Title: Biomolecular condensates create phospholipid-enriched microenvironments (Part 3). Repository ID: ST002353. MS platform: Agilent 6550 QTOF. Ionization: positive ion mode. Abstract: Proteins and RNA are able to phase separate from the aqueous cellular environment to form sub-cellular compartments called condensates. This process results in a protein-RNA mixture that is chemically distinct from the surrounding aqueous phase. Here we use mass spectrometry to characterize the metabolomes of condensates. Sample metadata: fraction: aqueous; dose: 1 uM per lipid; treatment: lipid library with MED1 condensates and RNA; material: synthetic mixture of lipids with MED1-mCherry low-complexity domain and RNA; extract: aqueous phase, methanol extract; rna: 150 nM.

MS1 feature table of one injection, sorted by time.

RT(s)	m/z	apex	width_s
1638	420.333	2.0e4	19
1638	175.112	1.9e4	19
1638	211.099	1.6e4	19
1638	201.089	1.5e4	19
1638	179.144	1.2e4	18
1638	268.229	1.2e4	19
1638	371.261	1.1e4	19
1639	177.083	4.0e4	15
1639	163.034	3.3e4	15
1639	138.086	2.5e4	15
1639	213.143	2.3e4	15
1639	306.125	2.2e4	15
1639	46.060	2.0e4	15
1639	153.085	2.0e4	15
1639	175.106	1.6e4	15
1639	279.263	1.5e4	15
1639	265.209	1.3e4	15
1639	281.169	1.3e4	15
1639	247.088	1.3e4	15
1639	268.222	1.2e4	15
1639	275.232	1.2e4	12
1639	261.180	1.0e4	8
1639	250.108	1.0e4	15
1639	233.149	9.6e3	9
1639	281.205	9.4e3	7
1639	199.091	9.0e3	8
1640	331.056	2.3e4	19
1640	46.065	2.1e4	19
1640	109.102	1.6e4	19
1640	358.224	1.3e4	19
1640	291.230	1.3e4	18
1640	254.148	1.2e4	19
1640	275.165	1.2e4	19
1640	251.129	1.1e4	19
1640	229.089	1.1e4	18
1641	174.071	3.8e4	15
1641	316.078	3.5e4	15
1641	370.253	3.2e4	15
1641	205.153	2.2e4	15
1641	255.227	2.1e4	15
1641	187.091	2.0e4	15
1641	236.092	1.8e4	15
1641	155.101	1.7e4	15
1641	240.162	1.4e4	15
1641	273.215	1.3e4	9
1641	358.218	1.3e4	15
1641	179.101	1.3e4	15
1641	251.123	1.2e4	15
1641	99.039	1.2e4	12
1641	211.199	1.0e4	9
1642	115.034	4.8e4	15
1642	141.086	3.6e4	15
1642	163.070	2.2e4	15
1642	183.096	2.0e4	15
1642	314.091	1.5e4	15
1642	181.117	1.3e4	15
1642	190.102	1.0e4	14
1643	195.103	3.1e4	19
1643	191.107	2.2e4	19
1643	310.126	2.0e4	19
1643	195.139	1.6e4	19
1643	193.123	1.6e4	19
1643	245.190	1.2e4	19
1643	267.232	1.1e4	19
1644	269.175	3.8e4	19
1644	331.102	2.7e4	19
1644	187.073	2.3e4	19
1644	269.248	2.0e4	19
1644	153.092	1.9e4	19
1644	240.168	1.5e4	19
1644	173.090	1.3e4	19
1644	249.146	1.2e4	19
1644	283.267	1.2e4	13
1644	264.238	1.1e4	15
1644	253.247	1.0e4	18
1644	223.098	1.0e4	18
1645	323.130	3.2e4	15
1645	322.232	2.6e4	15
1645	203.135	2.4e4	15
1645	310.120	1.7e4	15
1646	138.092	2.6e4	19
1646	179.072	1.7e4	19
1646	210.122	1.6e4	19
1646	247.206	1.4e4	19
1646	185.155	1.4e4	19
1646	99.045	1.1e4	19
1646	313.147	1.0e4	19
1646	191.144	9.5e3	13
1647	249.186	3.8e4	19
1647	163.040	3.4e4	19
1647	224.130	3.1e4	19
1647	255.159	2.3e4	19
1647	163.076	2.3e4	19
1647	171.139	1.9e4	19
1647	132.067	1.8e4	19
1647	127.076	1.7e4	19
1647	247.227	1.5e4	19
1647	181.123	1.4e4	19
1647	167.108	1.3e4	19
1647	352.234	1.3e4	19
1647	266.184	1.2e4	19
1647	121.064	1.0e4	13
1647	143.107	1.0e4	18
1647	281.249	1.0e4	19
1649	115.040	4.7e4	19
1649	267.125	4.2e4	19
1649	323.136	3.2e4	19
1649	107.050	3.1e4	19
1649	137.061	2.7e4	19
1649	323.186	2.4e4	19
1649	205.087	2.4e4	19
1649	282.280	2.3e4	19
1649	205.160	2.2e4	19
1649	247.131	2.1e4	19
1649	207.175	1.8e4	19
1649	239.199	1.4e4	19
1649	179.107	1.3e4	19
1649	253.178	1.3e4	19
1649	281.175	1.3e4	19
1649	256.192	1.2e4	19
1649	228.233	1.2e4	19
1649	270.176	1.2e4	19
1649	111.081	1.1e4	19
1649	232.156	1.1e4	19
1649	339.226	1.0e4	16
1649	177.057	9.9e3	12
1649	270.144	9.2e3	12
1649	210.158	9.0e3	19
1650	174.077	3.7e4	19
1650	338.234	2.6e4	19
1650	95.086	2.2e4	19
1650	247.095	1.4e4	19
1650	123.081	1.3e4	19
1650	250.114	1.1e4	19
1650	167.072	1.0e4	17
1651	239.128	2.3e4	13
1651	306.131	2.3e4	19
1651	201.113	1.3e4	19
1653	162.100	3.1e4	19
1653	233.191	1.4e4	19
1653	314.097	1.4e4	19
1653	198.158	1.2e4	19
1653	199.097	1.1e4	18
1653	281.211	1.0e4	12
1653	233.155	9.5e3	12
1653	264.244	9.2e3	9
1654	255.124	5.0e4	19
1654	213.114	1.6e4	19
1654	275.238	1.2e4	7
1654	279.231	1.1e4	19
1654	386.255	9.5e3	7
1655	149.061	4.5e4	19
1655	261.110	3.3e4	19
1655	285.171	2.7e4	19
1655	181.051	2.2e4	19
1655	255.233	2.2e4	19
1655	197.082	2.1e4	19
1655	199.170	1.9e4	19
1655	242.176	1.3e4	19
1655	233.116	1.1e4	19
1655	159.103	9.6e3	12
1655	327.079	9.5e3	6
1658	249.215	3.4e4	4
1658	370.253	3.2e4	4
1658	335.227	2.7e4	4
1658	356.238	2.2e4	4
1658	342.221	2.2e4	4
1658	213.179	1.9e4	4
1658	199.163	1.7e4	4
1658	211.092	1.7e4	4
1658	171.096	1.6e4	4
1658	201.107	1.3e4	4
1658	102.086	1.2e4	4
1658	181.117	1.2e4	4
1658	275.159	1.1e4	4
1658	268.222	9.6e3	4
1659	238.138	5.0e4	4
1659	255.118	4.8e4	4
1659	165.049	4.5e4	4
1659	269.169	3.9e4	4
1659	177.082	3.8e4	4
1659	296.212	3.4e4	4
1659	327.201	3.1e4	4
1659	338.228	2.7e4	4
1659	213.143	2.3e4	4
1659	95.080	2.1e4	4
1659	187.090	2.0e4	4
1659	207.168	1.9e4	4
1659	155.101	1.6e4	4
1659	109.096	1.5e4	4
1659	247.220	1.5e4	4
1659	173.083	1.4e4	4
1659	239.192	1.3e4	4
1659	256.185	1.3e4	4
1659	314.091	1.3e4	4
1659	195.168	1.2e4	4
1659	242.170	1.2e4	4
1659	340.209	1.1e4	4
1659	179.137	1.1e4	4
1659	177.050	1.1e4	4
